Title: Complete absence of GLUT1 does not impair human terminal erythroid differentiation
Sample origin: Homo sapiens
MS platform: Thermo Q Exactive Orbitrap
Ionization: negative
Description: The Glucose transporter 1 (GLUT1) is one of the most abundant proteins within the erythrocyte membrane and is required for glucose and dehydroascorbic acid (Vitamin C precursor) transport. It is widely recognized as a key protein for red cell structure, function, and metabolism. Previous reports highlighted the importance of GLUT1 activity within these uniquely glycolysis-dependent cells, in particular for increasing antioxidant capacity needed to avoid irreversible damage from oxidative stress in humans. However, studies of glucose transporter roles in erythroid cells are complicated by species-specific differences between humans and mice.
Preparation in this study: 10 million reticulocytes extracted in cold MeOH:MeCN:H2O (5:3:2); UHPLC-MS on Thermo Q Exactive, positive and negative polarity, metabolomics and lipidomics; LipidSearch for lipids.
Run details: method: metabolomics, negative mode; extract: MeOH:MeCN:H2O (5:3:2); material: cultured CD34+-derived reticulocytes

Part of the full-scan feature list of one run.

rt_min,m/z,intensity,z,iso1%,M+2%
3.45,319.241,4.7e4,1,17,29
3.45,114.948,4.7e4,-,-,-
3.45,138.889,4.7e4,-,-,-
3.45,445.371,3.8e4,1,33,-
3.45,351.251,3.5e4,1,22,-
3.45,341.222,2.5e4,-,-,-
3.45,287.994,2.0e4,-,-,-
3.45,266.151,2.0e4,-,-,-
3.45,523.348,1.5e4,-,-,-
3.45,431.213,1.2e4,-,-,-
3.45,313.164,1.1e4,-,-,-
3.45,347.093,1.1e4,-,-,-
3.45,367.225,1.1e4,-,-,-
3.45,173.063,1.0e4,-,-,-
3.45,103.038,1.0e4,-,-,-
3.45,691.462,9.7e3,-,-,-
3.45,243.160,8.9e3,-,-,-
3.45,116.954,7.9e3,-,-,-
3.45,161.026,7.7e3,-,-,-
3.45,112.014,7.5e3,-,-,-
3.45,125.899,7.2e3,-,-,-
3.45,790.594,7.0e3,-,-,-
3.45,113.059,6.3e3,-,-,-
3.45,107.922,6.3e3,-,-,-
3.45,131.015,5.2e3,-,-,-
3.46,914.778,1.0e4,-,-,-
3.46,221.066,8.0e3,-,-,-
3.46,255.087,8.0e3,-,-,-
3.46,116.901,5.2e3,-,-,-
3.46,344.173,1.2e4,-,-,-
3.46,156.065,6.5e3,-,-,-
3.46,596.390,6.0e3,-,-,-
3.46,823.644,5.5e3,-,-,-
3.46,253.093,4.8e3,-,-,-
3.47,110.974,1.5e4,-,-,-
3.47,305.032,8.4e3,-,-,-
3.48,847.580,1.2e4,-,-,-
3.48,139.013,8.6e3,-,-,-
3.48,259.118,8.2e3,-,-,-
3.48,818.547,7.6e3,1,84,-
3.48,243.123,7.0e3,-,-,-
3.48,257.103,7.0e3,-,-,-
3.48,309.280,2.6e4,1,26,-
3.48,250.144,6.0e3,-,-,-
3.49,73.028,7.0e3,-,-,-
3.49,141.927,5.9e3,-,-,-
3.50,581.873,6.6e3,-,-,-
3.50,704.471,8.1e3,2,92,-
3.50,150.000,6.3e3,-,-,-
3.51,141.922,8.4e3,-,-,-
3.51,850.599,5.9e3,-,-,-
3.52,791.557,7.7e3,-,-,-
3.52,745.137,7.1e3,-,-,-
3.52,643.575,6.1e3,-,-,-
3.52,140.034,5.5e3,-,-,-
3.52,293.179,3.1e4,-,-,-
3.52,775.549,1.3e4,-,-,-
3.52,159.029,8.2e3,-,-,-
3.52,205.053,7.6e3,-,-,-
3.52,701.535,7.6e3,-,-,-
3.52,213.185,6.4e3,-,-,-
3.52,185.153,6.3e3,-,-,-
3.52,144.044,6.0e3,-,-,-
3.52,115.948,6.0e3,-,-,-
3.52,215.859,5.8e3,-,-,-
3.53,312.172,2.3e4,-,-,-
3.53,97.930,1.3e4,-,-,-
3.53,125.899,1.2e4,-,-,-
3.53,158.911,1.2e4,-,-,-
3.53,138.894,8.4e3,-,-,-
3.53,127.039,7.7e3,-,-,-
3.53,475.381,7.7e3,-,-,-
3.53,702.543,7.4e3,-,-,-
3.53,738.541,6.2e3,-,-,-
3.53,101.923,4.8e3,-,-,-
3.54,118.898,2.1e4,-,-,-
3.54,119.945,2.0e4,-,-,-
3.54,68.994,1.8e4,-,-,-
3.54,119.931,1.4e4,-,-,-
3.54,470.260,1.4e4,-,-,-
3.54,153.867,1.3e4,-,-,-
3.54,115.002,1.3e4,-,-,-
3.54,823.645,1.2e4,-,-,-
3.54,529.138,1.0e4,-,-,-
3.54,261.025,9.2e3,-,-,-
3.54,273.134,9.1e3,-,-,-
3.54,238.912,8.8e3,-,-,-
3.54,96.007,8.5e3,-,-,-
3.54,155.070,8.5e3,-,-,-
3.54,267.143,8.3e3,-,-,-
3.54,806.583,8.3e3,-,-,-
3.54,234.819,8.2e3,-,-,-
3.54,877.508,8.1e3,-,-,-
3.54,144.922,7.9e3,-,-,-
3.54,515.281,7.1e3,-,-,-
3.54,116.962,8.7e3,-,-,-
3.55,122.974,1.4e4,-,-,-
3.55,256.846,1.2e4,-,-,-
3.55,132.922,1.0e4,-,-,-
3.55,848.589,8.8e3,-,-,-
